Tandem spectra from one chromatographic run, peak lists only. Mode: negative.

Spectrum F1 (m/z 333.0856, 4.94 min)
<moz>218.0286 218.0183 180.0651 163.0356 136.0693 119.0550 116.0720 114.0538 107.0445 93.0314 72.0058</moz>
<rel>34 137 1000 172 34 69 399 531 34 69 34</rel>

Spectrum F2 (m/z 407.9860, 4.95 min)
<moz>212.0349 156.9890 114.0553 59.0125</moz>
<rel>50 23 1000 89</rel>

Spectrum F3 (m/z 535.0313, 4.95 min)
<moz>475.0391 475.0146 438.0460 437.0467 240.9859 238.9942 220.0146 219.0257 218.0245 212.0349 210.9947 158.9830 157.9870 156.9890 143.9730 143.0170 142.9716 142.0206 141.0226 114.0553 59.0168</moz>
<rel>36 145 36 301 36 72 36 36 795 967 36 36 36 782 72 36 145 145 794 1000 412</rel>

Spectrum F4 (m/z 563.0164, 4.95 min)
<moz>437.0378 269.0901 267.0725 220.0229 218.0224 215.0512 214.0530 214.0283 212.0328 158.9812 156.9855 141.0159 116.0720 114.0538 59.0103</moz>
<rel>79 1000 79 40 159 40 471 79 564 40 119 211 656 662 40</rel>

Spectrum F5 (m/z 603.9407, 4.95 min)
<moz>310.0104 269.0832 254.9688 212.0349 210.9988 156.9907 114.0553 59.0157</moz>
<rel>70 43 32 1000 26 471 353 95</rel>

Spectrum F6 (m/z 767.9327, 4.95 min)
<moz>609.9413 609.9240 512.9490 511.9502 474.9962 414.9808 413.9739 376.9050 373.0522 316.9964 315.9965 310.0005 278.0351 254.9621 218.0286 212.0308 156.9925 114.0583</moz>
<rel>23 35 47 576 35 47 1000 47 23 35 538 23 35 23 61 378 99 94</rel>

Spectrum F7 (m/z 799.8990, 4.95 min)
<moz>604.9544 603.9767 603.9353 547.8880 512.9490 511.9693 511.9565 511.9057 505.9842 505.9526 450.9233 450.8964 445.9066 413.9796 407.9890 352.9409 317.0014 316.0090 310.0054 309.9733 308.9722 278.0374 267.0885 254.9644 218.0203 212.0328 210.9886 156.9907 114.0538 59.0125</moz>
<rel>30 30 90 30 60 60 149 30 89 238 120 60 60 250 872 290 30 190 295 30 30 30 30 196 90 1000 30 664 90 30</rel>

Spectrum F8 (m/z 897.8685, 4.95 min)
<moz>702.9271 701.9440 701.9216 701.8621 603.9629 603.9422 548.8884 547.9374 506.9709 505.9684 474.0320 450.9054 444.9132 413.9624 409.0001 407.9862 353.9447 352.9356 316.0040 315.9890 309.9980 255.9705 254.9756 254.9509 212.0349 156.9907 114.0553 59.0157</moz>
<rel>52 52 104 52 207 304 104 104 52 694 52 208 52 52 52 1000 104 667 52 52 208 52 104 52 658 466 52 52</rel>

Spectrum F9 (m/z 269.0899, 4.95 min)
<moz>116.0720 114.0583 73.0312</moz>
<rel>1000 915 32</rel>

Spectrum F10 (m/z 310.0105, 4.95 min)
<moz>116.0750 114.0568 59.0135</moz>
<rel>45 1000 67</rel>

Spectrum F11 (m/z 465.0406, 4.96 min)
<moz>269.0855 267.0610 218.0162 214.0489 212.0328 156.9872 116.0735 115.0539 114.0553 59.0179</moz>
<rel>208 21 41 62 62 21 861 21 1000 62</rel>

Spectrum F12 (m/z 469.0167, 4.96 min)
<moz>269.0924 218.0203 214.0571 212.0267 116.0705 114.0553 59.0157</moz>
<rel>61 1000 31 31 384 102 46</rel>

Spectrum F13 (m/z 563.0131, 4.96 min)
<moz>405.0285 315.9965 271.1131 270.0891 269.0855 268.0700 267.0725 218.0307 214.0447 212.0349 170.0180 156.9907 116.0720 115.0599 114.0538 59.0114</moz>
<rel>33 33 33 33 1000 33 100 198 604 643 33 133 764 67 760 33</rel>

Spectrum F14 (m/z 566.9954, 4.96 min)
<moz>371.0385 367.0596 315.9990 274.0477 273.1134 273.0995 273.0438 272.0416 271.0946 269.0855 219.0215 218.0203 216.0435 214.0509 212.0349 174.9878 156.9837 117.0717 116.0720 114.0598</moz>
<rel>561 29 147 29 29 29 29 29 88 369 29 1000 29 147 117 29 59 29 165 147</rel>

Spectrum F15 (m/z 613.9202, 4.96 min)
<moz>516.2449 417.9602 415.9575 371.9593 371.0439 319.9554 317.9979 315.9965 273.1064 271.1085 221.9844 220.0250 219.0215 218.0432 218.0183 216.0414 214.0427 156.9890 124.0086 116.0674</moz>
<rel>168 168 168 168 672 168 336 504 168 168 504 336 168 168 840 168 168 336 1000 168</rel>

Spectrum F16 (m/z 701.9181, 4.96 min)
<moz>505.9716 407.9862 352.9409 310.0054 269.0901 254.9688 214.0447 213.0284 212.0308 156.9925 114.0568 59.0125</moz>
<rel>20 309 99 194 34 50 20 20 1000 391 119 27</rel>

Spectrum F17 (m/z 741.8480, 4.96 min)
<moz>702.2381 545.9066 545.8803 545.8508 490.8736 490.8425 447.9325 408.0117 407.9777 392.8680 371.0303 352.9224 350.0825 349.9248 310.0030 294.9214 294.8901 267.0702 254.9644 250.0566 213.0325 212.0328 156.9890 114.0538</moz>
<rel>86 313 170 86 43 43 485 43 214 214 43 86 43 43 450 43 43 43 129 43 43 1000 440 129</rel>

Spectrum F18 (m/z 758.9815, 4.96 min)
<moz>563.0118 545.9099 545.8901 505.9748 505.9558 502.9388 466.0384 465.0622 465.0440 463.0432 462.9949 447.9117 421.0021 413.9653 409.9981 408.9830 407.9862 405.0257 392.8625 367.0650 365.0433 354.9420 352.9277 312.0226 311.9903 309.9955 269.0901 267.0748 254.9711 214.0427 213.0345 212.0328 157.9994 156.9872 116.0795 114.0613</moz>
<rel>104 52 104 52 52 52 52 104 377 52 104 208 52 52 260 52 208 52 52 208 52 52 52 156 52 104 544 156 104 633 104 1000 52 208 104 104</rel>

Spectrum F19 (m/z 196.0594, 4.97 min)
<moz>114.0600 59.0169</moz>
<rel>1000 99</rel>

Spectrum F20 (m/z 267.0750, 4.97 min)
<moz>114.0555</moz>
<rel>1000</rel>

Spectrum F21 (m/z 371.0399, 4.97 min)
<moz>219.0218 218.0269 174.9918 116.0736 114.0584 107.0490 106.0453 72.0095 59.0179 59.0136</moz>
<rel>36 309 36 109 1000 36 73 36 36 73</rel>

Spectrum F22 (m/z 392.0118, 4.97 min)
<moz>218.0165 196.0552 156.9962 156.9822 141.0178 116.0661 114.0600 107.0475 59.0158</moz>
<rel>73 164 24 24 98 24 1000 24 242</rel>

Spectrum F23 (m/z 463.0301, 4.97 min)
<moz>267.0774 212.0311 196.0670 115.0646 114.0555 59.0125</moz>
<rel>106 92 21 21 1000 21</rel>

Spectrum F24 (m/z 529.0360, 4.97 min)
<moz>371.0579 333.0795 315.9869 278.0425 267.0706 219.0281 218.0227 212.0372 180.0653 156.9874 114.0539 107.0533</moz>
<rel>57 57 34 46 57 23 1000 57 208 23 353 23</rel>

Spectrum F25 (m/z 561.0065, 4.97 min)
<moz>371.0363 333.0846 267.0728 218.0227 212.0311 211.0052 180.0710 156.9927 115.0586 114.0555 59.0147</moz>
<rel>41 41 610 142 1000 27 94 121 27 972 41</rel>

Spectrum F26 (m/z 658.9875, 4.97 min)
<moz>407.9811 365.0519 365.0358 310.0084 267.0751 213.0348 212.0311 156.9927 114.0600 59.0115</moz>
<rel>43 43 43 43 592 29 1000 113 298 29</rel>

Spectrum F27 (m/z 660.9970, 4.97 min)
<moz>465.0477 367.0709 367.0521 365.0546 310.0059 269.0882 267.0751 214.0471 213.0348 212.0331 158.9956 156.9892 116.0676 114.0555 59.0125</moz>
<rel>35 88 53 70 53 411 332 335 53 1000 35 140 128 165 35</rel>

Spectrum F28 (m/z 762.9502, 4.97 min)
<moz>600.9356 567.0340 567.0072 511.9541 469.0165 414.9843 413.9716 410.0015 371.0390 367.9814 367.0682 365.0492 356.9281 315.9994 312.0354 310.0059 271.0996 269.0974 267.0728 218.0186 216.0458 214.0450 214.0245 212.0351 156.9927 116.0767 116.0691 114.0555</moz>
<rel>90 90 270 180 1000 90 450 90 593 90 180 90 90 717 90 90 90 754 360 270 180 450 180 593 180 90 270 270</rel>

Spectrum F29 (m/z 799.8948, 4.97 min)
<moz>740.2169 642.0086 603.9568 603.9292 568.9830 506.9684 505.9660 469.0165 468.9983 451.9270 450.9149 448.8972 408.9779 407.9868 407.9499 371.0363 353.9478 352.9387 315.9994 310.0084 271.1042 269.0882 269.0721 254.9692 218.0227 214.0368 213.0348 212.0372 156.9945 114.0524 59.0158</moz>
<rel>21 21 43 43 21 43 307 64 43 21 85 21 21 1000 42 21 21 347 43 341 43 43 21 138 21 21 21 699 551 85 64</rel>

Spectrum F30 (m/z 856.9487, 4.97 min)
<moz>698.9364 660.9952 600.9632 600.9356 563.0159 562.9959 562.9859 560.9973 545.9008 507.9718 507.9465 505.9628 502.9741 465.0446 463.0287 450.9209 409.9958 409.9816 408.9836 407.9811 367.0601 365.0627 365.0439 352.9440 312.0230 310.0034 269.0905 267.0706 254.9625 214.0491 212.0290 156.9927 116.0661 114.0600 114.0524 59.0158</moz>
<rel>161 107 107 356 268 268 107 107 161 161 107 215 161 453 268 107 215 215 107 575 107 54 54 215 54 590 161 107 161 215 1000 309 54 54 107 54</rel>

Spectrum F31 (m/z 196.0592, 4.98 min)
<moz>114.0569 68.0507 59.0223 59.0147</moz>
<rel>1000 43 43 43</rel>

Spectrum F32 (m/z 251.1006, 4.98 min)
<moz>114.0569</moz>
<rel>1000</rel>

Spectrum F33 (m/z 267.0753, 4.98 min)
<moz>114.0555</moz>
<rel>1000</rel>

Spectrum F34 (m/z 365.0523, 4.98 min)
<moz>114.0555</moz>
<rel>1000</rel>

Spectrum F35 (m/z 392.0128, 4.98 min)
<moz>196.0572 141.0161 114.0555 59.0136</moz>
<rel>298 68 1000 68</rel>

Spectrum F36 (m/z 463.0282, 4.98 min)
<moz>267.0706 212.0351 114.0569 59.0147</moz>
<rel>136 50 1000 27</rel>

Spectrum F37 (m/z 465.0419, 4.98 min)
<moz>269.0882 267.0706 214.0409 212.0331 116.0706 114.0555 59.0169</moz>
<rel>174 134 47 79 546 1000 28</rel>

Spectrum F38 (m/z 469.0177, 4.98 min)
<moz>316.0019 273.0441 271.1088 269.0974 267.0751 219.0281 218.0206 217.0011 214.0450 214.0307 212.0351 116.0736 115.0601 114.0569</moz>
<rel>28 28 28 95 28 43 1000 28 43 28 57 321 43 367</rel>

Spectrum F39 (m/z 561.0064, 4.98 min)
<moz>267.0751 218.0165 213.0328 212.0331 156.9927 114.0555</moz>
<rel>714 41 24 923 139 1000</rel>

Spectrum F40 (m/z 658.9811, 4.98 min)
<moz>365.0492 310.0158 310.0009 268.0750 267.0706 254.9737 212.0311 156.9910 114.0555</moz>
<rel>103 49 28 47 647 28 1000 128 395</rel>

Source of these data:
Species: Homo sapiens
Instrument: ABI Sciex 6600 TripleTOF
Strain: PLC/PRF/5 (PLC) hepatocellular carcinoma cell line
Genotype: wild type
Material: Cultured cells
Run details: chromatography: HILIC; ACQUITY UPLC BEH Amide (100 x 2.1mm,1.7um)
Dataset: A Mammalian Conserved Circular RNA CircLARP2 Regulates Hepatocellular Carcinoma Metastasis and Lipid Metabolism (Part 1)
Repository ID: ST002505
